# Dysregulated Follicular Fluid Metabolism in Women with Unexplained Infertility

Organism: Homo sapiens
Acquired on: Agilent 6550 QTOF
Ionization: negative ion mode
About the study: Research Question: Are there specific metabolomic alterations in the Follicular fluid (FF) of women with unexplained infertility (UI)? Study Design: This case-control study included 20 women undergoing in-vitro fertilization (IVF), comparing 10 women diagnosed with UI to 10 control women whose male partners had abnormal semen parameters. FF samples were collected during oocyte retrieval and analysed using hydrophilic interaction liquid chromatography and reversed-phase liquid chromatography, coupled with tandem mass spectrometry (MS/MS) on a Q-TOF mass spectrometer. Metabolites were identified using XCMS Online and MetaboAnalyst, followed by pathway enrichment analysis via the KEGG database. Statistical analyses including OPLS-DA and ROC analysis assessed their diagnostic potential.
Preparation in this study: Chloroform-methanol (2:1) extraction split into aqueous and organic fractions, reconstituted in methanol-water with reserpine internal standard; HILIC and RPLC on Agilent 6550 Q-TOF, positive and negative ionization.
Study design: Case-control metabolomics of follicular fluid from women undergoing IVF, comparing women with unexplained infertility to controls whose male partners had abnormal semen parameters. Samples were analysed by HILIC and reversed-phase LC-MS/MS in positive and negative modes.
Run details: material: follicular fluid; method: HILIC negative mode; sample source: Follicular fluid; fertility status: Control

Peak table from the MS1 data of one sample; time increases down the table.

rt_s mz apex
640 158.9753 5.5e2
640 633.1149 4.3e2
643 442.5642 1.1e3
643 465.5629 8.2e2
643 473.5645 7.7e2
643 138.0162 7.7e2
643 444.0607 6.3e2
643 118.8965 5.3e2
643 433.1639 5.2e2
646 245.0910 6.6e2
646 419.1140 5.8e2
646 731.0146 4.6e2
646 370.1125 4.1e2
646 383.1686 3.5e2
648 130.9610 7.7e2
648 147.0251 6.4e2
648 488.1572 5.7e2
648 283.2579 5.5e2
648 525.5577 4.8e2
648 258.0517 4.8e2
648 404.1317 4.8e2
648 179.0442 3.8e2
649 708.5812 7.4e2
649 472.0532 7.4e2
649 150.8849 6.5e2
649 429.0696 6.1e2
649 360.0970 5.8e2
649 407.0794 5.4e2
649 422.0686 4.8e2
649 605.0748 4.6e2
649 323.0630 4.0e2
649 475.1720 3.8e2
650 254.0397 1.1e3
650 617.0557 7.9e2
650 177.9016 6.3e2
650 185.0526 5.8e2
650 196.0288 5.5e2
650 126.0260 5.2e2
650 292.0983 4.9e2
650 459.0682 3.8e2
650 179.0519 3.6e2
653 321.0702 8.3e2
653 177.9054 7.6e2
653 618.0668 5.3e2
653 405.1725 4.2e2
653 634.0628 4.1e2
653 545.0106 3.6e2
656 137.0304 1.6e3
656 422.0920 4.5e2
656 429.5710 4.1e2
656 643.1063 3.3e2
656 237.9098 3.3e2
658 817.1282 1.0e3
658 459.1634 8.9e2
658 431.1143 7.8e2
658 165.0357 6.2e2
658 151.0034 5.8e2
658 502.2041 5.8e2
658 233.9981 5.6e2
658 329.9158 4.1e2
658 221.0599 4.1e2
658 222.9860 3.5e2
659 436.5642 9.0e2
659 450.5622 7.3e2
659 471.0620 6.3e2
659 260.8109 6.2e2
659 633.1064 5.9e2
659 125.8953 4.5e2
659 118.9774 4.1e2
659 386.1381 3.9e2
660 132.9929 7.9e2
660 333.0979 6.9e2
660 724.0735 6.0e2
660 843.1287 5.6e2
660 166.0475 5.1e2
660 293.1157 4.9e2
660 261.8859 4.6e2
660 415.0793 4.4e2
661 177.0370 1.1e3
661 334.1370 5.0e2
661 217.0430 5.0e2
661 274.0863 3.8e2
661 270.0356 3.6e2
661 332.0972 3.3e2
662 402.1347 7.9e2
662 187.9372 5.8e2
662 158.9752 3.7e2
665 254.0381 1.2e3
665 167.8304 5.8e2
665 123.8983 5.4e2
665 493.0620 5.2e2
665 113.0209 4.9e2
665 349.0793 4.7e2
665 537.0272 4.3e2
665 297.0938 4.3e2
667 442.0636 1.4e3
667 196.8721 1.4e3
667 494.5615 6.5e2
667 149.0411 5.6e2
667 731.0134 5.5e2
667 473.1641 5.3e2
667 458.1941 4.8e2
669 487.5540 7.8e2
669 289.0622 7.5e2
669 321.0661 5.7e2
669 501.1658 4.7e2
670 472.0571 6.3e2
670 419.1137 5.6e2
670 386.0688 4.1e2
670 636.0479 4.0e2
670 305.1116 3.9e2
670 231.9259 3.7e2
670 502.5615 3.1e2
671 250.0678 9.7e2
671 455.2058 5.6e2
671 255.0139 5.3e2
672 310.0894 6.4e2
672 503.0622 6.3e2
672 190.9944 5.7e2
672 444.0708 4.9e2
672 370.1113 4.7e2
672 420.0965 4.0e2
672 404.1320 3.9e2
675 442.0944 7.0e2
675 296.0278 6.3e2
675 422.0633 4.8e2
675 424.0869 4.6e2
679 253.8206 1.5e3
679 529.2387 6.4e2
679 375.8929 5.5e2
679 295.0257 5.1e2
679 432.1269 4.9e2
679 314.1400 4.6e2
679 203.0501 4.5e2
679 711.0926 3.9e2
679 112.0079 3.9e2
681 458.0714 7.0e2
681 191.0156 6.8e2
681 437.0679 6.5e2
681 457.0660 6.1e2
681 383.1763 5.1e2
681 185.8710 3.4e2
681 323.0669 3.1e2
681 312.9822 3.0e2
682 419.0693 9.8e2
682 201.8292 8.6e2
682 198.8694 7.9e2
682 502.2009 4.8e2
682 168.8311 4.5e2
682 331.9119 3.6e2
682 222.9838 3.0e2
683 333.0967 7.5e2
683 126.0174 7.0e2
683 487.5594 6.7e2
683 510.0520 6.3e2
683 349.0763 6.1e2
683 129.0155 5.9e2
683 474.1595 5.4e2
683 175.8345 4.9e2
683 276.9765 4.6e2
683 408.0611 4.0e2
683 363.1310 3.5e2
683 156.8620 3.4e2
683 138.8556 3.0e2
684 192.9582 6.2e2
684 433.0571 5.9e2
684 154.8650 5.3e2
686 217.8445 2.0e3
686 165.8317 1.1e3
686 217.0778 6.5e2
686 256.0550 6.4e2
686 218.0613 6.3e2
686 212.9228 5.8e2
686 318.0527 4.6e2
686 428.1237 4.0e2
686 214.9096 3.7e2
690 237.0553 7.5e2
690 158.9749 6.2e2
690 404.1364 5.4e2
690 328.0112 4.3e2
690 474.0700 3.9e2
690 303.1054 3.0e2
692 471.1598 6.3e2
692 270.0350 5.1e2
692 221.0625 3.9e2
693 437.0705 6.1e2
693 350.0795 4.6e2
693 405.1013 4.3e2
693 339.0262 4.1e2
693 428.1171 3.6e2
694 174.0505 6.9e2
694 502.0615 6.3e2
694 458.0623 5.7e2
694 501.0598 4.9e2
694 396.0942 4.4e2
694 196.0317 4.1e2
694 494.0512 4.1e2
694 493.0613 4.1e2
694 237.9098 4.0e2
694 452.0716 3.7e2
694 605.0756 3.6e2
694 358.9900 3.1e2
695 258.8134 1.6e3
695 273.0293 6.5e2
695 510.0570 6.4e2
695 221.8967 5.7e2
695 342.0213 5.6e2
695 233.9969 5.5e2
695 291.0317 5.2e2
696 185.0518 6.4e2
696 364.0717 5.0e2
696 166.9958 3.9e2
696 272.9308 3.7e2
696 211.0605 3.5e2
696 643.1072 3.4e2
700 350.1153 8.6e2
700 165.0356 8.2e2
700 343.1028 5.0e2
700 503.0674 4.9e2
700 156.8899 3.6e2
702 317.0200 9.8e2
702 402.1267 8.6e2
702 431.1173 7.5e2
702 164.9228 7.4e2
702 256.0881 6.9e2
702 309.1650 6.9e2
702 221.0602 6.0e2
702 311.1635 5.6e2
702 191.0156 5.4e2
702 443.1659 5.0e2
702 437.0660 4.9e2
702 219.0444 4.1e2
702 118.9768 4.1e2
702 330.0696 4.0e2
702 180.0242 3.6e2
702 429.5676 3.1e2
703 383.1706 5.1e2
703 194.0432 4.9e2
703 458.0690 4.6e2
703 528.2144 3.3e2
703 392.0943 3.2e2
704 165.0154 6.7e2
704 238.0438 5.8e2
704 342.0189 5.8e2
704 333.0914 5.6e2
704 449.0867 4.7e2
704 299.0197 4.0e2
705 265.0859 9.6e2
705 354.1367 6.4e2
705 369.0953 5.2e2
705 367.1117 4.6e2
705 400.9952 4.6e2
705 270.9337 4.1e2
705 420.0876 3.5e2
706 572.0640 5.0e2
706 485.1732 4.2e2
706 245.0353 3.8e2
706 258.0491 3.3e2
706 405.1699 3.1e2
707 193.0475 1.1e3
707 215.0228 1.0e3
707 360.0985 7.1e2
707 296.0281 5.9e2
707 121.0260 5.4e2
711 215.0611 8.7e2
711 530.1988 6.5e2
711 350.1118 5.9e2
711 309.1068 5.0e2
711 481.2195 3.5e2
713 146.0410 1.8e3
713 375.0927 8.3e2
713 312.9016 5.3e2
713 208.9095 5.3e2
713 537.0231 4.3e2
713 415.0938 4.2e2
713 332.1025 4.1e2
713 292.0971 4.1e2
713 474.0662 3.5e2
714 187.0670 1.4e3
714 419.1181 7.6e2
714 279.0321 5.6e2
714 310.0879 5.3e2
714 122.0215 4.2e2
714 263.8828 4.0e2
714 386.0664 3.8e2
714 156.8916 3.0e2
716 275.0470 1.2e3
716 215.0261 8.5e2
716 370.1096 5.5e2
716 116.0314 5.0e2
716 233.9999 4.5e2
716 314.1399 3.7e2
717 193.0444 8.7e2
717 277.0467 7.2e2
717 332.0622 5.5e2
717 298.0712 4.1e2
717 109.0268 3.1e2
718 174.0484 7.0e2
718 263.0985 4.2e2
718 178.0258 3.7e2
718 636.0520 3.7e2
719 198.8031 1.7e3
719 255.0128 7.1e2
719 147.0046 6.3e2
719 323.0676 4.3e2
719 339.1164 3.6e2
719 424.0849 3.6e2
719 185.8703 3.4e2
723 335.9218 1.3e3
723 261.8069 1.1e3
723 149.0407 1.0e3
723 177.9069 6.3e2
723 261.8867 6.3e2
723 310.0917 4.3e2
723 485.1647 3.8e2
723 224.8353 3.4e2
725 431.1194 6.0e2
725 502.2024 5.2e2
725 318.0528 4.5e2
725 481.0578 4.3e2
725 420.0676 3.7e2
727 402.1246 6.7e2
727 103.9166 4.1e2
727 396.0935 3.7e2
727 303.1032 3.7e2
727 330.0732 3.3e2
727 474.2097 3.2e2
728 309.0431 6.9e2
728 174.0540 6.8e2
728 430.1255 6.6e2
728 154.8650 3.8e2
728 407.0804 3.5e2
728 442.1318 3.4e2
728 181.8336 3.0e2
729 321.0727 6.8e2
729 335.1203 5.3e2
729 179.0505 4.8e2
729 157.8578 4.2e2
729 444.0625 3.9e2
729 433.0611 3.8e2
729 217.0432 3.6e2
730 516.5539 6.6e2
730 126.0163 5.0e2
730 153.0164 4.0e2
730 207.0435 3.8e2
730 460.1585 3.7e2
730 299.0197 3.3e2
731 306.0552 6.0e2
731 203.8265 5.8e2
731 367.0559 3.9e2
731 118.9764 3.7e2
731 219.0444 3.4e2
735 251.0307 8.6e2
735 215.0262 7.3e2
735 283.0366 4.6e2
735 292.0954 4.4e2
735 401.1258 3.5e2
737 529.2404 6.3e2
737 263.1025 5.4e2
739 193.0489 1.1e3
739 174.0500 5.8e2
739 234.0002 4.4e2
739 369.0965 3.3e2
740 222.8368 1.6e3
740 187.9371 4.4e2
741 256.8163 1.7e3
741 436.0655 8.3e2
741 613.1326 7.6e2
742 354.1401 5.8e2
742 136.0339 3.4e2
742 405.0995 3.0e2
743 220.0599 5.1e2
743 270.9358 4.5e2
743 367.0610 3.0e2
746 251.0709 7.2e2
746 375.0882 5.2e2
746 263.8842 4.1e2
746 138.8562 3.1e2
748 179.8359 7.1e2
750 442.0607 5.7e2
750 166.0455 5.2e2
750 455.2041 4.4e2
750 190.9928 4.3e2
750 153.0165 4.1e2
751 375.8917 5.3e2
752 290.0800 8.5e2
752 190.9957 6.1e2
752 334.1074 5.4e2
752 291.0311 5.2e2
752 442.0981 4.8e2
752 352.1136 3.7e2
753 238.9080 3.6e2
754 147.0047 6.5e2
754 258.0550 4.0e2
754 276.9232 4.0e2
754 217.0431 3.6e2
754 129.0161 3.4e2
754 437.0640 3.3e2
754 263.0987 3.0e2
757 171.0114 6.6e2
